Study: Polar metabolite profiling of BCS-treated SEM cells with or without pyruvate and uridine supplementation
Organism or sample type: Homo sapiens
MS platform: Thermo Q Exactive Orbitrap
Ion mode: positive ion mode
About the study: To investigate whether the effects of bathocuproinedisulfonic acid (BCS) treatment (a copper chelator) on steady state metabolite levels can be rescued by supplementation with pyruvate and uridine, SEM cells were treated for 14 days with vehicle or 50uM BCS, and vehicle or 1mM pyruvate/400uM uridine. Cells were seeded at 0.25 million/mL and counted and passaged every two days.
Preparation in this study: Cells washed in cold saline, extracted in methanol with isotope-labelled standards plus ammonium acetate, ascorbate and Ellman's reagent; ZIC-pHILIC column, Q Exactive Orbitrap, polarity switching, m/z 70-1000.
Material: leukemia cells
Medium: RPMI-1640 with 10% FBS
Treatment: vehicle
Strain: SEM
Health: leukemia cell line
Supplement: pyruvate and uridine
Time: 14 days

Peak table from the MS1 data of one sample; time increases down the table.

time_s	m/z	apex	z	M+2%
1106	586.818	1.0e5	-	-
1106	542.857	9.5e4	-	-
1106	670.799	9.4e4	-	-
1106	436.838	8.9e4	-	-
1106	798.741	7.6e4	-	-
1106	736.742	7.4e4	-	-
1106	692.776	7.0e4	-	-
1106	421.320	5.2e4	-	-
1106	452.320	5.1e4	-	-
1106	158.117	4.9e4	-	-
1106	398.843	4.9e4	-	-
1106	174.204	4.7e4	-	-
1106	177.148	4.1e4	-	-
1106	87.044	3.7e4	-	-
1106	172.141	3.6e4	-	-
1108	224.912	3.2e5	-	-
1108	146.980	1.5e5	-	-
1108	584.755	1.5e5	-	-
1108	186.918	1.3e5	-	-
1108	399.248	1.3e5	-	-
1108	358.851	8.9e4	-	-
1108	117.091	8.5e4	-	-
1108	168.123	8.4e4	-	-
1108	144.932	8.3e4	-	-
1108	624.744	7.9e4	-	-
1108	646.753	7.0e4	-	-
1108	648.816	6.0e4	-	-
1108	80.049	5.5e4	-	-
1108	668.737	5.3e4	-	-
1108	203.223	3.6e4	-	-
1109	372.827	4.9e5	-	-
1109	412.820	3.5e5	-	-
1109	478.792	2.8e5	-	-
1109	518.785	1.4e5	-	-
1109	434.828	1.1e5	-	-
1109	228.909	8.7e4	-	-
1109	160.180	8.5e4	-	-
1109	562.772	7.6e4	-	-
1109	98.984	6.9e4	-	-
1109	624.770	6.9e4	-	-
1109	518.810	6.7e4	-	-
1109	540.794	6.7e4	-	-
1109	374.825	6.6e4	-	-
1109	414.818	5.6e4	-	-
1109	412.845	4.8e4	-	-
1109	602.792	4.6e4	-	-
1109	179.128	4.3e4	-	-
1109	97.076	4.2e4	-	-
1109	185.153	3.6e4	-	-
1111	350.846	2.1e5	-	-
1111	494.766	1.8e5	-	-
1111	80.954	1.4e5	-	-
1111	308.855	1.4e5	-	-
1111	456.810	1.1e5	-	-
1111	496.829	1.1e5	-	-
1111	144.933	1.0e5	-	-
1111	600.730	1.0e5	-	-
1111	534.759	8.8e4	-	-
1111	328.864	8.6e4	-	-
1111	472.784	7.6e4	-	-
1111	512.803	7.2e4	-	-
1111	430.791	7.1e4	-	-
1111	662.727	6.7e4	-	-
1111	346.848	5.7e4	-	-
1111	196.937	5.6e4	-	-
1111	144.919	4.8e4	-	-
1111	556.764	4.8e4	-	-
1111	534.785	4.5e4	-	-
1112	388.802	3.1e5	-	-
1112	428.794	2.1e5	-	-
1112	510.740	1.5e5	-	-
1112	444.768	1.4e5	-	-
1112	202.892	1.3e5	-	-
1112	240.886	9.6e4	-	-
1112	450.802	8.1e4	-	-
1112	160.907	6.5e4	-	-
1112	550.734	6.5e4	-	-
1112	616.700	6.3e4	-	-
1112	244.883	6.2e4	-	-
1112	390.799	5.3e4	-	-
1112	574.801	4.1e4	-	-
1112	182.165	4.0e4	-	-
1112	512.739	3.7e4	-	-
1112	243.980	3.6e4	-	-
1114	366.819	1.4e5	-	-
1114	324.828	1.0e5	-	-
1114	526.715	9.6e4	-	-
1114	488.759	8.8e4	-	-
1114	428.819	6.2e4	-	-
1114	124.087	5.8e4	-	-
1114	156.945	5.6e4	-	-
1114	632.675	5.1e4	-	-
1114	446.766	4.4e4	-	-
1114	612.754	4.4e4	-	-
1114	572.738	4.4e4	-	-
1114	566.705	4.4e4	-	-
1114	610.692	4.1e4	-	-
1114	590.776	3.6e4	-	-
1115	404.775	2.1e5	-	-
1115	340.802	9.4e4	-	-
1115	466.776	7.9e4	-	-
1115	344.838	7.8e4	-	-
1115	406.773	7.3e4	-	-
1115	160.894	6.6e4	-	-
1115	444.793	6.6e4	-	-
1115	528.777	5.9e4	-	-
1115	164.897	5.5e4	-	-
1115	648.649	5.0e4	-	-
1115	130.086	4.9e4	-	-
1115	429.237	4.8e4	-	-
1115	750.662	4.5e4	-	-
1115	628.728	4.3e4	-	-
1115	462.740	3.9e4	-	-
1117	338.804	3.8e5	-	-
1117	382.794	1.7e5	-	-
1117	260.857	1.5e5	-	-
1117	460.743	1.1e5	-	-
1117	309.226	9.0e4	-	-
1117	544.752	7.3e4	-	-
1117	504.734	6.9e4	-	-
1117	211.096	6.4e4	-	-
1117	566.730	6.0e4	-	-
1117	606.751	5.8e4	-	-
1117	666.686	5.4e4	-	-
1117	384.792	5.0e4	-	-
1117	194.877	4.6e4	-	-
1117	238.890	4.1e4	-	-
1117	176.866	4.1e4	-	-
1117	256.175	3.9e4	-	-
1117	148.097	3.8e4	-	-
1119	420.750	1.6e5	-	-
1119	542.689	8.6e4	-	-
1119	482.750	7.8e4	-	-
1119	476.716	7.7e4	-	-
1119	422.747	6.5e4	-	-
1119	151.111	5.5e4	-	-
1119	782.612	4.9e4	-	-
1119	139.112	4.7e4	-	-
1119	544.688	4.5e4	-	-
1119	262.855	4.4e4	-	-
1120	96.927	5.2e5	-	-
1120	354.778	2.8e5	-	-
1120	250.050	1.8e5	-	-
1120	398.767	1.6e5	-	-
1120	218.865	1.5e5	-	-
1120	138.919	8.2e4	-	-
1120	360.812	8.1e4	-	-
1120	558.660	7.8e4	-	-
1120	400.765	6.2e4	-	-
1120	520.707	6.2e4	-	-
1120	582.705	5.9e4	-	-
1120	644.703	5.7e4	-	-
1120	176.883	5.3e4	-	-
1120	620.658	5.1e4	-	-
1120	252.049	4.8e4	-	-
1120	560.658	3.7e4	-	-
1122	232.841	2.6e5	-	-
1122	276.830	2.1e5	-	-
1122	180.871	1.3e5	-	-
1122	460.768	9.4e4	-	-
1122	356.776	9.1e4	-	-
1122	234.839	7.5e4	-	-
1122	172.919	6.3e4	-	-
1122	622.721	6.1e4	-	-
1122	438.721	5.4e4	-	-
1122	378.784	5.3e4	-	-
1122	500.722	3.6e4	-	-
1122	800.585	3.6e4	-	-
1122	562.720	3.6e4	-	-
1123	314.786	4.4e5	-	-
1123	376.786	1.3e5	-	-
1123	436.723	1.1e5	-	-
1123	278.828	6.2e4	-	-
1123	682.656	5.0e4	-	-
1123	221.138	3.8e4	-	-
1125	316.784	1.7e5	-	-
1125	414.742	1.1e5	-	-
1125	660.678	8.0e4	-	-
1125	560.722	7.7e4	-	-
1125	498.724	7.6e4	-	-
1125	476.742	6.2e4	-	-
1125	492.690	5.1e4	-	-
1125	416.739	4.6e4	-	-
1125	254.864	3.8e4	-	-
1126	370.751	1.4e5	-	-
1126	244.190	8.8e4	-	-
1126	598.679	6.5e4	-	-
1126	574.634	5.5e4	-	-
1126	372.750	5.4e4	-	-
1126	698.631	4.8e4	-	-
1126	452.697	4.8e4	-	-
1126	576.697	4.5e4	-	-
1126	638.695	3.8e4	-	-
1126	662.677	3.7e4	-	-
1126	760.628	3.7e4	-	-
1128	193.143	1.1e5	-	-
1128	237.169	7.8e4	-	-
1128	798.587	4.9e4	-	-
1128	536.682	4.8e4	-	-
1128	212.212	4.1e4	-	-
1129	188.128	4.1e4	-	-
1129	514.698	4.0e4	-	-
1131	196.126	3.6e4	-	-
1133	186.149	3.8e4	-	-
1136	172.133	1.1e5	-	-
1136	218.110	7.8e4	-	-
1136	161.164	7.1e4	-	-
1136	235.153	4.7e4	-	-
1136	279.092	4.5e4	-	-
1139	142.122	3.9e4	-	-
1140	228.195	1.6e5	1	-
1143	428.794	3.9e4	-	-
1145	233.174	5.6e4	-	-
1145	510.740	3.7e4	-	-
1147	266.865	2.2e5	-	-
1147	388.802	6.9e4	-	-
1148	199.169	1.2e5	1	-
1148	157.086	3.6e4	-	-
1150	306.857	1.1e5	-	-
1150	372.828	5.4e4	-	-
1150	312.899	4.9e4	-	-
1150	234.922	3.7e4	-	-
1151	218.895	5.7e4	-	-
1154	250.891	1.8e5	-	-
1154	184.920	1.0e5	-	-
1154	290.883	1.0e5	-	-
1154	356.854	5.6e4	-	-
1156	250.987	5.2e4	-	-
1158	390.876	5.0e4	-	-
1161	234.917	2.2e5	-	-
1161	274.910	1.2e5	-	-
1161	168.946	1.2e5	-	-
1161	140.971	6.9e4	-	-
1162	101.059	8.9e4	-	-
1162	396.846	4.0e4	-	-
1162	136.075	3.9e4	-	-
1164	116.070	3.8e4	-	-
1165	362.896	5.4e4	-	-
1165	180.964	3.6e4	-	-
1169	340.880	5.7e4	-	-
1170	218.948	6.9e4	-	-
1170	186.944	5.8e4	-	-
1170	241.154	4.4e4	-	-
1172	138.055	3.9e4	-	-
1173	123.040	1.6e5	-	-
1175	111.091	3.1e5	1	-
1175	268.893	4.1e4	-	-
1178	214.090	6.2e4	-	-
1178	133.101	3.7e4	-	-
1179	226.180	1.2e5	-	-
1179	136.950	5.1e4	-	-
1181	184.180	8.9e4	-	-
1181	190.049	6.1e4	-	-
1181	293.195	5.0e4	-	-
1181	221.016	4.7e4	-	-
1184	97.991	1.1e5	-	-
1184	104.070	1.1e5	-	-
1184	304.247	8.5e4	-	-
1184	297.959	8.3e4	-	-
1184	234.076	7.2e4	-	-
1184	191.127	7.0e4	-	-
1184	169.122	5.7e4	-	-
1184	223.063	4.8e4	-	-
1184	378.871	4.6e4	-	-
1186	143.039	2.2e5	-	-
1186	239.138	1.9e5	1	-
1186	202.921	9.1e4	-	-
1186	119.039	7.9e4	-	-
1186	73.065	6.4e4	-	-
1186	177.054	5.1e4	-	-
1187	296.925	1.3e5	-	-
1187	180.044	7.7e4	-	-
1187	273.960	7.2e4	-	-
1187	120.023	6.5e4	-	-
1187	139.050	4.3e4	-	-
1189	183.101	4.9e4	-	-
1189	155.990	4.3e4	-	-
1192	164.067	1.2e5	-	-
1192	198.001	8.5e4	-	-
1192	194.084	4.6e4	-	-
1194	132.102	6.7e4	-	-
1194	280.161	6.6e4	-	-
1194	162.929	4.5e4	-	-
1194	219.982	4.2e4	-	-
1194	256.983	3.6e4	-	-
1195	149.059	1.3e5	-	-
1195	139.018	1.2e5	-	-
1195	169.086	5.6e4	-	-
1197	161.050	1.3e5	-	-
1197	452.879	4.7e4	-	-
1197	438.838	4.6e4	-	-
1198	197.017	1.2e5	-	-
1198	351.936	8.7e4	-	-
1198	171.102	5.2e4	-	-
